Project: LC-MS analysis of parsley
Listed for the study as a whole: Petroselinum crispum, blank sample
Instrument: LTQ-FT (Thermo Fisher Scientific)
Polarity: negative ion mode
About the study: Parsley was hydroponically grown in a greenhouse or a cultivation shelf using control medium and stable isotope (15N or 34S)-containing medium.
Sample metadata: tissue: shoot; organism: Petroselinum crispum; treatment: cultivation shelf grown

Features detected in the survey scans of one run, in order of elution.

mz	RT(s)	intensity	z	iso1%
793.3137	2072	3.8e4	1	50
647.2555	2074	9.3e4	1	31
527.2348	2074	5.9e4	1	23
781.3139	2074	3.1e4	1	40
345.0827	2074	2.8e4	1	26
715.2455	2074	2.7e4	1	27
497.1514	2074	2.2e4	-	-
607.1882	2076	1.1e5	1	27
691.3026	2076	5.2e4	1	28
979.2951	2076	2.4e4	1	49
607.2247	2076	2.2e4	1	29
671.3133	2078	3.8e4	1	29
391.1610	2078	2.4e4	-	-
641.1723	2078	2.4e4	1	34
405.0498	2080	3.6e4	1	16
631.2456	2082	6.0e4	1	27
469.1563	2082	2.8e4	1	22
593.2090	2084	2.3e4	1	32
585.1825	2085	7.8e4	1	34
285.0980	2085	3.9e4	1	17
331.1033	2085	3.7e4	-	-
509.2242	2085	2.5e4	1	27
609.2401	2087	7.1e4	1	28
471.2083	2092	6.4e4	1	20
749.3447	2092	4.4e4	1	37
725.2871	2092	3.9e4	1	35
761.3084	2092	3.4e4	1	33
711.3444	2094	1.1e5	1	41
749.3087	2094	2.5e4	1	35
725.2508	2096	3.6e4	1	35
711.2719	2096	2.9e4	1	31
841.2986	2096	2.6e4	1	35
735.2713	2096	2.3e4	1	42
789.2822	2096	2.2e4	-	-
817.2406	2097	3.7e4	1	36
737.2509	2097	3.0e4	-	-
765.2244	2097	2.2e4	1	44
665.2298	2099	4.8e4	1	34
687.2138	2099	3.8e4	1	31
437.1664	2100	9.5e4	1	22
